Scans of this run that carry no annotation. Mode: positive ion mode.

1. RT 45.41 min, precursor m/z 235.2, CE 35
strong (>30%): 86.0
medium (5-30%): 86.9 215.1

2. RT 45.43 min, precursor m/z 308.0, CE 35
strong (>30%): 201.9 244.0 265.9 279.9
medium (5-30%): 174.9 177.0 208.0 209.0 245.0 266.8 267.0 280.9
weak (<5%): 179.9 202.9 216.0 222.9 237.8

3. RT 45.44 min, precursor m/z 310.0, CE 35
strong (>30%): 246.0 267.8 281.9
medium (5-30%): 177.0 201.9 203.8 209.0 210.9 243.9 245.0 246.8 247.1 266.8 268.8 280.9 282.9
weak (<5%): 202.9 239.9

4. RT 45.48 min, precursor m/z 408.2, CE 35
strong (>30%): 228.9
medium (5-30%): 210.9
weak (<5%): 165.0

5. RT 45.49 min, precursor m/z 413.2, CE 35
strong (>30%): 251.1
medium (5-30%): 252.0
weak (<5%): 369.1

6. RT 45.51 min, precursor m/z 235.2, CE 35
strong (>30%): 86.0
medium (5-30%): 87.0 215.0
weak (<5%): 215.3

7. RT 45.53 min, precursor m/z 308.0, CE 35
strong (>30%): 201.9 243.9 245.0 265.9 279.9
medium (5-30%): 174.9 177.0 208.0 209.0 266.9 280.9
weak (<5%): 179.9 180.1 202.7 202.9 216.0 237.8

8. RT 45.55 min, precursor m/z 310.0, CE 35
strong (>30%): 246.0 267.9 281.9
medium (5-30%): 176.9 201.8 203.9 208.0 209.0 244.0 245.0 247.0 266.9 269.0 281.0 282.9
weak (<5%): 174.9 210.0 224.9

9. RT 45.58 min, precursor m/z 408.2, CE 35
strong (>30%): 228.9
medium (5-30%): 211.0
weak (<5%): 165.0 229.9

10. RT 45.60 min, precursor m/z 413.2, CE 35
strong (>30%): 251.0
medium (5-30%): 252.1
weak (<5%): 184.9

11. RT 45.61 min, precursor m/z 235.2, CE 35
strong (>30%): 86.0
medium (5-30%): 87.0
weak (<5%): 215.0

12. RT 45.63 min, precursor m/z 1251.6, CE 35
strong (>30%): 437.3 455.1 472.7 473.0 618.8 634.7 634.9 780.7 810.8 972.9 1105.1 1118.5 1118.7 1119.0 1207.4 1220.0 1221.5 1228.9

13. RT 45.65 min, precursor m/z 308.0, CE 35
strong (>30%): 201.9 244.0 265.9 279.9
medium (5-30%): 174.8 176.9 208.0 209.0 244.9 280.9
weak (<5%): 179.9 222.9 237.9 266.9

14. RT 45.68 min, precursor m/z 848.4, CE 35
strong (>30%): 424.2 672.2
medium (5-30%): 256.2 363.2 406.3 425.3 628.3 629.3 673.3 804.3 805.3 829.3 829.5 829.8 830.2
weak (<5%): 407.3 680.2 787.3

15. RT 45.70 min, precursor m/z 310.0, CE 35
strong (>30%): 246.0 267.8 281.9
medium (5-30%): 174.9 176.9 180.0 201.9 203.9 207.9 209.0 244.0 244.9 247.0 268.9 280.9 282.9
weak (<5%): 239.9 266.7

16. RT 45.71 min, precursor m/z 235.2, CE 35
strong (>30%): 85.9
medium (5-30%): 86.9

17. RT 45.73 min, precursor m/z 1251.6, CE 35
strong (>30%): 437.2 455.1 455.4 473.0 613.1 780.9 792.8 973.0 1104.7 1105.0 1118.6 1119.0 1193.0 1227.3 1231.0 1231.5
medium (5-30%): 419.2 618.9

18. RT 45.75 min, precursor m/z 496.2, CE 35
strong (>30%): 461.0 478.8
medium (5-30%): 285.1 302.9

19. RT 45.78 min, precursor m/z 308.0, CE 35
strong (>30%): 201.9 244.0 265.9 279.9
medium (5-30%): 174.9 177.0 180.0 208.0 209.0 245.0 266.9 280.8
weak (<5%): 177.2 215.9 222.9 237.8 245.8 281.9

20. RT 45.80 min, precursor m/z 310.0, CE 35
strong (>30%): 243.9 245.9 267.9 281.9
medium (5-30%): 176.9 201.8 202.0 203.8 209.0 210.0 211.1 245.0 246.9 266.9 268.8 280.9 282.9
weak (<5%): 208.0

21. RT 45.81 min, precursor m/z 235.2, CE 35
strong (>30%): 85.9
weak (<5%): 86.9

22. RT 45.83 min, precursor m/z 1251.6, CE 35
strong (>30%): 437.3 455.1 472.8 473.1 613.4 619.0 630.9 635.0 780.9 972.8 1104.1 1104.6 1105.0 1118.9 1187.1 1230.3 1231.0
medium (5-30%): 419.2

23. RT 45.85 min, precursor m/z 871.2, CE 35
strong (>30%): 549.2 660.2 678.3 776.0 827.5 829.3 829.8 830.1 832.4 835.1 838.1 852.1 852.3 852.5 853.0 853.2 853.9 855.8

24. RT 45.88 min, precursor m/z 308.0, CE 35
strong (>30%): 201.9 244.0 265.8 279.9
medium (5-30%): 174.9 176.9 208.0 209.0 245.0 266.9 281.0
weak (<5%): 179.9 202.9 237.8

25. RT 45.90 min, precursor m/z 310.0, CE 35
strong (>30%): 246.0 267.8 281.9
medium (5-30%): 174.9 176.9 201.9 203.9 209.0 243.9 245.0 247.0 266.8 268.8 281.0 282.9
weak (<5%): 203.0 207.8 208.0

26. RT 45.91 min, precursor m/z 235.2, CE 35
strong (>30%): 86.0
medium (5-30%): 87.0

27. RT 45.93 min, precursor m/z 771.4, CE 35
strong (>30%): 734.3 734.7 752.8
medium (5-30%): 310.9 328.9 329.1 424.8 576.2 576.9 606.9 649.0 683.1 733.9 737.7 738.1 739.1 751.1 752.0

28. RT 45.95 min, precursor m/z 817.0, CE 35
strong (>30%): 437.9 439.8 441.9
medium (5-30%): 242.0 343.9 345.9 438.9 439.1 440.9 534.0 536.0 611.9 707.8 768.4 771.3 771.6 786.2 800.7

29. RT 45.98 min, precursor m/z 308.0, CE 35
strong (>30%): 201.9 244.0 265.8 279.9
medium (5-30%): 174.9 176.9 208.0 209.0 245.0 266.9 280.9
weak (<5%): 180.0 202.9 210.1 222.9 237.9

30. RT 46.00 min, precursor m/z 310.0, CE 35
strong (>30%): 244.0 246.0 267.9 281.9
medium (5-30%): 177.0 202.0 202.9 203.9 208.0 209.1 210.0 245.0 246.9 266.9 268.9 280.7 281.0 283.0

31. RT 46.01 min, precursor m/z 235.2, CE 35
strong (>30%): 86.0
medium (5-30%): 86.9

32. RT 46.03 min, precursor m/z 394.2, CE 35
strong (>30%): 215.0 376.7
medium (5-30%): 161.0 179.1 197.0 376.1
weak (<5%): 352.9

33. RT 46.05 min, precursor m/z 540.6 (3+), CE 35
strong (>30%): 736.3 736.8
medium (5-30%): 491.1 491.4 509.5 509.8 525.3 525.6 680.4 737.2 737.7
weak (<5%): 497.7 498.1 525.9 582.7 679.7

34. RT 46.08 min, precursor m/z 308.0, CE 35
strong (>30%): 201.9 243.9 245.0 265.8 279.9
medium (5-30%): 174.9 175.1 177.0 179.9 208.0 209.0 266.8 280.9
weak (<5%): 202.9 215.9 237.8 238.0 245.9

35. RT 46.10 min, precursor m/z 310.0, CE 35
strong (>30%): 245.9 267.9 281.9
medium (5-30%): 174.9 176.9 201.9 203.9 209.0 244.0 245.0 246.9 268.9 280.9 282.9
weak (<5%): 202.8 211.1 224.9 266.9

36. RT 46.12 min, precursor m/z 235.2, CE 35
strong (>30%): 86.0
medium (5-30%): 87.0

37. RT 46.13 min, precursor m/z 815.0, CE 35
strong (>30%): 437.9 439.9
medium (5-30%): 241.9 343.8 345.8 346.0 438.8 440.8 441.8 442.0 457.5 531.8 533.9 617.0 619.0 619.2 797.5
weak (<5%): 244.0

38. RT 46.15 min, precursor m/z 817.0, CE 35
strong (>30%): 437.9 439.9 441.9
medium (5-30%): 241.9 344.0 346.0 347.9 438.9 440.9 457.3 457.6 531.9 533.9 535.7 536.0 620.9 771.2 804.2

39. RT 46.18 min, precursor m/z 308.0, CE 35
strong (>30%): 201.9 243.9 265.9 279.9
medium (5-30%): 175.0 177.0 179.9 208.0 209.0 244.9 246.0 266.9 280.9 290.9
weak (<5%): 202.8

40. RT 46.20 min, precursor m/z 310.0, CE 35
strong (>30%): 245.9 267.8 281.9
medium (5-30%): 174.9 176.9 201.8 203.9 209.0 209.9 210.8 244.0 244.9 247.0 266.9 280.9 282.9
weak (<5%): 202.9 282.7

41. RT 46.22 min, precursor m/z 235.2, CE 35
strong (>30%): 86.0
weak (<5%): 87.0

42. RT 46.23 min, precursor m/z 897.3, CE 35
strong (>30%): 290.9 344.9 425.0 557.0 557.2 582.9 600.9 618.9 619.1 649.1 785.4 786.7 829.6 844.0 861.9 874.5 878.2 879.2

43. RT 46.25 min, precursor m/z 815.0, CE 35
strong (>30%): 437.9 439.9
medium (5-30%): 241.9 343.9 346.0 347.8 438.9 440.9 441.9 455.2 455.5 457.4 531.8 533.9 617.0 618.9 684.5 769.4

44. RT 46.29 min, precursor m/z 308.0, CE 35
strong (>30%): 201.9 244.0 245.0 265.9 279.9
medium (5-30%): 174.9 176.9 180.0 207.9 209.0 266.8 280.9
weak (<5%): 202.8 216.0 222.8 237.9 290.9

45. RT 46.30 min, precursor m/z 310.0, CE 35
strong (>30%): 246.0 267.8 282.0
medium (5-30%): 174.9 176.9 201.9 203.9 207.9 208.9 210.0 239.9 243.9 245.0 247.0 266.9 268.9 280.9 283.0

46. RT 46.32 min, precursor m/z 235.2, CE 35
strong (>30%): 86.0
medium (5-30%): 86.9

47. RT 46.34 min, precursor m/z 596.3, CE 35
strong (>30%): 230.9 248.9 388.9 406.9 424.7 432.6 433.0 459.8 460.0
medium (5-30%): 260.8 286.9 302.9 367.1 424.2 425.9 434.0 434.2 548.8

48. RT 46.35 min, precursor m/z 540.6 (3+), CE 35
strong (>30%): 736.4 736.7
medium (5-30%): 491.1 491.5 497.7 509.5 509.9 510.1 525.4 525.7 679.7 737.3 737.8
weak (<5%): 509.2 526.1 582.5 582.6 680.2

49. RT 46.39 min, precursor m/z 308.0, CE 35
strong (>30%): 201.9 243.9 265.8 279.9
medium (5-30%): 174.9 176.8 177.0 207.9 209.0 221.0 244.9 266.8 280.9
weak (<5%): 180.0 202.9 291.1

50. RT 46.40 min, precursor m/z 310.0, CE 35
strong (>30%): 246.0 267.9 281.9
medium (5-30%): 174.9 176.8 177.0 201.9 203.9 209.1 221.0 244.0 245.0 247.0 266.9 268.8 280.9 283.0
weak (<5%): 210.0

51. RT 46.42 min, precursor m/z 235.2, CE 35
strong (>30%): 85.9
medium (5-30%): 86.9

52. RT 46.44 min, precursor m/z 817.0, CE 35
strong (>30%): 437.8 439.9 441.8
medium (5-30%): 242.0 343.9 345.9 347.9 438.9 440.9 457.4 457.7 533.9 535.9
weak (<5%): 443.9 531.9 534.9 786.1 795.4

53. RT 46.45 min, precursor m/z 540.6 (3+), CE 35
strong (>30%): 736.3 736.8
medium (5-30%): 491.1 491.5 497.5 509.2 509.5 509.8 525.6 737.8
weak (<5%): 456.1 481.8 483.7 498.3 583.2 679.8 680.3

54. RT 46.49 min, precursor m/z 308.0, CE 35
strong (>30%): 201.8 243.9 265.8 280.0
medium (5-30%): 174.9 176.9 208.0 209.0 237.9 244.9 266.9 281.0
weak (<5%): 179.9 202.7 202.9 216.0 222.9 245.9

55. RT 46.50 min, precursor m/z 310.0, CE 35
strong (>30%): 244.0 245.9 267.8 281.9
medium (5-30%): 176.9 201.9 202.9 203.9 209.0 245.0 246.9 266.8 268.8 281.0 282.9
weak (<5%): 174.9 208.0 209.9

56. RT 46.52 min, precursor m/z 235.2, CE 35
strong (>30%): 86.0
weak (<5%): 86.9

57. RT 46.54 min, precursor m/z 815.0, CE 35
strong (>30%): 437.8 439.9 441.9
medium (5-30%): 241.9 341.8 343.6 343.9 345.9 438.9 440.9 531.8 533.9 535.8 619.1 769.2 771.3 771.5 797.2

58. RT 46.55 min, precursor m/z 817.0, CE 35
strong (>30%): 437.9 439.9 441.9
medium (5-30%): 241.8 241.9 343.8 345.8 347.8 440.8 441.0 442.8 443.1 457.3 533.9 618.9 771.2 771.5 780.9

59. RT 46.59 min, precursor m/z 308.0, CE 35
strong (>30%): 201.9 243.9 265.9 279.9
medium (5-30%): 174.9 177.0 208.0 209.0 244.9 266.9 280.9
weak (<5%): 179.9 215.8 222.9 237.8 245.9

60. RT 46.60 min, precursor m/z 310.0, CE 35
strong (>30%): 244.0 246.0 267.9 281.9
medium (5-30%): 174.9 176.9 201.9 203.9 208.0 209.0 210.1 245.0 246.9 267.0 269.0 280.9 282.8 283.0

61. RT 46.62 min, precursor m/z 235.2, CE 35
strong (>30%): 85.9
medium (5-30%): 86.9

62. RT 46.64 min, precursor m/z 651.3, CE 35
strong (>30%): 494.1 619.1 620.1
medium (5-30%): 436.2 462.0 480.0 495.1 601.1 615.1
weak (<5%): 337.1 437.2 559.2 575.1 591.1 600.7 602.1 632.9 633.1

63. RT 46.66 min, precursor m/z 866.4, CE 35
strong (>30%): 328.1 752.1
medium (5-30%): 442.1 576.2 690.2 753.1 848.2
weak (<5%): 310.2 329.2 424.2 577.2 691.0 691.3 764.9 847.0

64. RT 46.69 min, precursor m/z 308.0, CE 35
strong (>30%): 201.8 243.9 265.8 279.9
medium (5-30%): 174.9 177.0 208.0 209.0 244.9 266.8 280.9
weak (<5%): 179.9 202.9 222.8 237.8

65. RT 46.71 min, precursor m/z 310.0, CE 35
strong (>30%): 244.0 246.0 267.8 282.0
medium (5-30%): 176.9 201.9 203.9 208.1 209.0 245.0 247.0 266.8 268.9 281.0 282.9
weak (<5%): 175.0 211.0 240.0

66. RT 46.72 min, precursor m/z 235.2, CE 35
strong (>30%): 86.0
medium (5-30%): 87.0

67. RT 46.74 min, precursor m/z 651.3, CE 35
strong (>30%): 494.0 619.1 620.1
medium (5-30%): 436.2 462.0 479.9 495.0 591.1 601.1 615.1 633.1
weak (<5%): 437.2 559.1 583.2 600.8

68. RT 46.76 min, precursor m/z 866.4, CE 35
strong (>30%): 328.2 752.1
medium (5-30%): 441.9 442.2 576.2 577.2 690.2 753.2 848.2
weak (<5%): 329.2 807.8

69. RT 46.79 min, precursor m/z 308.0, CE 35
strong (>30%): 201.9 244.0 265.9 279.9
medium (5-30%): 174.8 207.9 209.0 245.0 266.8 280.9
weak (<5%): 177.0 180.0 215.8 237.9 246.0

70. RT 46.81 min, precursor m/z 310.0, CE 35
strong (>30%): 244.0 245.9 267.9 281.9
medium (5-30%): 177.0 201.9 203.9 208.0 208.9 210.0 239.9 245.0 247.0 266.8 268.9 280.9 282.9
weak (<5%): 174.7

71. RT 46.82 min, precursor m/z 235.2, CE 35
strong (>30%): 86.0
medium (5-30%): 87.0

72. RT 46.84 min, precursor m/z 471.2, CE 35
strong (>30%): 258.9 309.1
medium (5-30%): 184.9 202.9 291.1 310.1 427.0 453.1 462.1
weak (<5%): 234.9 260.0 325.1 340.5 365.7 429.4 435.2 461.2 461.9

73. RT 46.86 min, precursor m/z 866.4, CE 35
strong (>30%): 328.2 752.2
medium (5-30%): 310.2 329.2 442.1 576.1 576.3 690.1 690.3 691.4 746.7 753.1 847.0 847.8 848.3 848.7
weak (<5%): 424.1 577.2

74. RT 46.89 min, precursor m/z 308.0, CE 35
strong (>30%): 201.9 244.0 265.8 279.9
medium (5-30%): 174.9 176.9 180.0 208.0 209.0 245.0 266.8 280.9
weak (<5%): 216.0 222.8 237.8

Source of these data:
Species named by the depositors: Lotus japonicus
Acquired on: LTQ-FT (Thermo Fisher Scientific)
Sample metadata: ecotype: B-129; organism: Lotus japonicus; tissue: leaf
Dataset: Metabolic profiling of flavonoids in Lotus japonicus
